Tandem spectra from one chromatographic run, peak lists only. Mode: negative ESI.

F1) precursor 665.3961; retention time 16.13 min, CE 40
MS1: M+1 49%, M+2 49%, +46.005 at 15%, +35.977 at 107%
S [> 20 %] at m/z 104.9836 / 139.0355 / 149.1330 / 215.9914 / 227.7993 / 302.2965 / 331.0803.

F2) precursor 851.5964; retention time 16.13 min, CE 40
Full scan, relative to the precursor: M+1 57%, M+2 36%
S [> 20 %] at m/z 302.2927 / 363.1497 / 591.3366 / 607.3693 / 851.5960.
M [5–20 %] at m/z 281.3530 / 321.9161 / 422.0170 / 437.1685.

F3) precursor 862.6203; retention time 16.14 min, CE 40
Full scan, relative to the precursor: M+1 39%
S [> 20 %] at m/z 66.0601 / 78.9593 / 102.0154 / 224.2217 / 255.2344 / 281.2496 / 283.2648 / 530.0364 / 727.5261 / 732.7143.

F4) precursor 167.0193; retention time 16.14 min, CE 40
S [> 20 %] at m/z 147.0252.
M [5–20 %] at m/z 73.8778 / 126.0450 / 153.0044.

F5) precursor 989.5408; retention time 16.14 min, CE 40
S [> 20 %] at m/z 302.2883 / 501.0935 / 727.3006 / 745.3089.
M [5–20 %] at m/z 85.9909 / 141.9961 / 149.1400 / 700.5256.

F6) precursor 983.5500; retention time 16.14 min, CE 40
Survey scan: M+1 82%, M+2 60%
S [> 20 %] at m/z 115.9212 / 130.9442.
M [5–20 %] at m/z 94.1167 / 260.9783 / 353.2861 / 410.2515 / 611.8129.

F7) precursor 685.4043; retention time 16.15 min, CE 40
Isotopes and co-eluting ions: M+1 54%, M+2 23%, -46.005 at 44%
S [> 20 %] at m/z 363.1498 / 381.1603 / 625.3835.
M [5–20 %] at m/z 210.9559 / 441.1236.
W [≤ 5 %] at m/z 55.0492 / 292.1270 / 365.1302 / 381.2174 / 423.1148 / 625.2759.

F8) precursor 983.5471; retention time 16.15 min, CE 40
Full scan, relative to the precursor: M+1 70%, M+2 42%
S [> 20 %] at m/z 115.9210 / 130.9445 / 302.2899.
M [5–20 %] at m/z 80.9793 / 109.9112 / 292.1634 / 837.4219.

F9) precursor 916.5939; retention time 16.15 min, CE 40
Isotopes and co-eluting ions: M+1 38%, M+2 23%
S [> 20 %] at m/z 302.3091 / 586.6170 / 596.8867 / 829.9130.

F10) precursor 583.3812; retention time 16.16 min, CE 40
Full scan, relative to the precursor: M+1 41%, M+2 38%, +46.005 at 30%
S [> 20 %] at m/z 56.1808 / 101.1542 / 155.2551 / 302.3067.

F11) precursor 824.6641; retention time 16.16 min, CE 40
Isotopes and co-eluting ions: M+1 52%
S [> 20 %] at m/z 59.0140 / 89.0247 / 111.1168 / 134.1208 / 180.2179 / 733.2136 / 824.6588.

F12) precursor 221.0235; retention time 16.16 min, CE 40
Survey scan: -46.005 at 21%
S [> 20 %] at m/z 221.0239.
M [5–20 %] at m/z 89.0024.
W [≤ 5 %] at m/z 57.9698 / 87.9428 / 88.0057 / 91.1232 / 119.9513 / 163.2011.

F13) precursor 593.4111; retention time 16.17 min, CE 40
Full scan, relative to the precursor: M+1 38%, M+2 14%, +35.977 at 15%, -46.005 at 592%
S [> 20 %] at m/z 141.8987 / 165.1988 / 172.9721 / 302.2745 / 302.3146 / 407.6797.

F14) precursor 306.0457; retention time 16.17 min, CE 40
S [> 20 %] at m/z 146.6306 / 288.0361.

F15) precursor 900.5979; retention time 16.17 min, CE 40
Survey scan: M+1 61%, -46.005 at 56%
S [> 20 %] at m/z 141.0175.
M [5–20 %] at m/z 71.9881 / 86.8891 / 302.2874 / 373.0423 / 867.7355.

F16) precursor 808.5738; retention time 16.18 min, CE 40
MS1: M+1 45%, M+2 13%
S [> 20 %] at m/z 78.9592 / 255.2342 / 419.2537.
M [5–20 %] at m/z 125.0014 / 152.9953 / 184.9556 / 253.8190 / 632.3093.

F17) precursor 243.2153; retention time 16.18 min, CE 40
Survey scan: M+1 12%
S [> 20 %] at m/z 243.2155.
M [5–20 %] at m/z 50.5282 / 59.3969 / 108.8142 / 142.9259 / 227.1849.

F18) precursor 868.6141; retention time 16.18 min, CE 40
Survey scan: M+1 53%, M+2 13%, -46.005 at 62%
S [> 20 %] at m/z 76.9705 / 78.9594 / 209.8791 / 255.2326 / 281.2491 / 283.2661 / 302.2899 / 303.2325 / 331.2641 / 744.5486 / 794.5726.
M [5–20 %] at m/z 120.8478 / 174.8748 / 227.7702 / 261.1360 / 344.9791 / 377.6719 / 635.2586.

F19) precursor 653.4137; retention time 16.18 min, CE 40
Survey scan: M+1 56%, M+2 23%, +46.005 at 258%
S [> 20 %] at m/z 409.1919 / 653.4105.
M [5–20 %] at m/z 53.9576 / 66.9443 / 91.8741 / 175.1871 / 319.1550 / 377.1606 / 511.5329.

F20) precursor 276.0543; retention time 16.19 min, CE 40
S [> 20 %] at m/z 77.2956 / 99.4099 / 99.5007 / 100.3755 / 130.0179 / 131.0143 / 153.7168.

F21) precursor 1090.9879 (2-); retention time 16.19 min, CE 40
S [> 20 %] at m/z 178.0843 / 245.4128 / 271.2011 / 290.0892 / 302.2856 / 1090.9919.
M [5–20 %] at m/z 425.8446 / 441.1339 / 964.0588 / 1081.9589.

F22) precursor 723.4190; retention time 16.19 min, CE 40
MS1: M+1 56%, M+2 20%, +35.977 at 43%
S [> 20 %] at m/z 302.2874 / 479.1959.
M [5–20 %] at m/z 78.9595 / 152.9955 / 208.2150 / 208.8364 / 273.0122.

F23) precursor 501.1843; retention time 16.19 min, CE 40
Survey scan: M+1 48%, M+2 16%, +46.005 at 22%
S [> 20 %] at m/z 74.5096 / 98.8858 / 501.1844.

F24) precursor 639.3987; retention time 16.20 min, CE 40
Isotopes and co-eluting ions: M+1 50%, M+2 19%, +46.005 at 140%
S [> 20 %] at m/z 363.1500 / 395.1756 / 639.3976.
M [5–20 %] at m/z 379.1434.
W [≤ 5 %] at m/z 212.9712 / 224.9715 / 302.3079 / 623.3683.

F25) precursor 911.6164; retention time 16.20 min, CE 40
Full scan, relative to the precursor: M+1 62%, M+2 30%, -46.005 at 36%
S [> 20 %] at m/z 111.0365 / 497.1374 / 607.3729 / 693.6391 / 743.8143 / 851.5895.

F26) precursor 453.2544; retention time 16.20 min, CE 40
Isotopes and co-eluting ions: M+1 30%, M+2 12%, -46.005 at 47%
S [> 20 %] at m/z 59.0141 / 78.9595 / 112.0318 / 156.9846 / 302.2869.

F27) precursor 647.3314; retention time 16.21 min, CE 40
S [> 20 %] at m/z 52.9335 / 78.9591 / 81.1059 / 152.9959 / 255.2339 / 391.2274 / 647.3279.

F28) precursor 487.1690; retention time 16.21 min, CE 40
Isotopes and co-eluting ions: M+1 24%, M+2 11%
S [> 20 %] at m/z 302.2980 / 487.1678.
M [5–20 %] at m/z 78.9045 / 89.9897 / 120.0783 / 145.1075 / 242.9456 / 270.7791 / 284.9395 / 423.1165 / 455.1425 / 483.9427.

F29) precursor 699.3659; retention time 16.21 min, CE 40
S [> 20 %] at m/z 255.2339 / 281.2495 / 699.3621.
M [5–20 %] at m/z 78.9594 / 122.9860 / 395.1764 / 455.1413 / 639.3975.
W [≤ 5 %] at m/z 80.9737 / 281.2136 / 284.9388 / 417.2470 / 423.1138 / 603.9598.

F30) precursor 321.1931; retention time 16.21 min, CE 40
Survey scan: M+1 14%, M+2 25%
S [> 20 %] at m/z 76.9704 / 303.1822 / 321.1930.
M [5–20 %] at m/z 94.9810 / 150.9900.
W [≤ 5 %] at m/z 117.8394 / 171.0121 / 287.1520 / 305.1616.

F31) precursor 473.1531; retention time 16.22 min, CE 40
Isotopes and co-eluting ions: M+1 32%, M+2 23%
S [> 20 %] at m/z 228.9306 / 473.1528.
M [5–20 %] at m/z 168.8344 / 270.9229 / 302.2781 / 320.9591 / 321.6868 / 423.1159 / 425.0958.

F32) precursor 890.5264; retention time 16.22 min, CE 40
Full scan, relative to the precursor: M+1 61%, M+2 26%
S [> 20 %] at m/z 115.9211 / 130.9446.
W [≤ 5 %] at m/z 80.9691 / 100.9339 / 302.2983 / 831.6678.

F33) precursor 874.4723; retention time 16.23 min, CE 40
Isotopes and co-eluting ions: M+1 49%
S [> 20 %] at m/z 78.9592 / 228.1617 / 302.2731 / 302.3102 / 498.2317 / 874.4639.

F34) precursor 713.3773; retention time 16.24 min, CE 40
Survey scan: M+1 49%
S [> 20 %] at m/z 80.0171 / 86.0653 / 87.0085 / 212.1139 / 302.2948 / 469.1545 / 565.3618 / 689.9219 / 713.3792.

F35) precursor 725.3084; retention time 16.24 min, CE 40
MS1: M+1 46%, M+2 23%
S [> 20 %] at m/z 101.1413 / 139.0880 / 157.0586 / 297.1999 / 472.4941 / 506.2059 / 506.3265 / 616.6353 / 725.3077.

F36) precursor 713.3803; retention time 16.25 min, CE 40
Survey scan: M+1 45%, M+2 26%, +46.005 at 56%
S [> 20 %] at m/z 89.9148 / 192.1685 / 256.9129 / 294.7346 / 302.2914 / 324.7057 / 375.7907 / 375.9073 / 406.0921 / 434.5047 / 447.3216 / 713.3814.

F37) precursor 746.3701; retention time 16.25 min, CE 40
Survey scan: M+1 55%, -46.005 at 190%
S [> 20 %] at m/z 78.9593 / 255.2337 / 256.2375 / 257.2389 / 281.2493 / 282.2528 / 283.2572 / 302.3075 / 502.0915 / 686.3488.
M [5–20 %] at m/z 138.0425 / 142.8621 / 241.9851 / 483.4738.

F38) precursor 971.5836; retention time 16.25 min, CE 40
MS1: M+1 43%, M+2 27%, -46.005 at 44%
S [> 20 %] at m/z 103.9255 / 302.2844 / 519.7264 / 649.2256 / 727.2949 / 911.5560 / 919.3250.

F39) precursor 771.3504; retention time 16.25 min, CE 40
S [> 20 %] at m/z 78.9592 / 115.9210 / 152.9961 / 164.1721 / 200.1760 / 302.2784 / 314.2731 / 424.0956.

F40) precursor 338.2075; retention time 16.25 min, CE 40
S [> 20 %] at m/z 306.1818 / 338.2087.
M [5–20 %] at m/z 163.8633 / 276.0452.

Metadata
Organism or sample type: Mus musculus
Acquired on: Thermo Q Exactive HF hybrid Orbitrap
Sample: material: anterior cingulate cortex; genotype: Shank3b knockout; sample source: Anterior Cingulate Cortex; treatment: KO; chromatography: Reversed phase; Thermo Hypersil GOLD aQ (100 x 2.1mm,1.9um)
Project: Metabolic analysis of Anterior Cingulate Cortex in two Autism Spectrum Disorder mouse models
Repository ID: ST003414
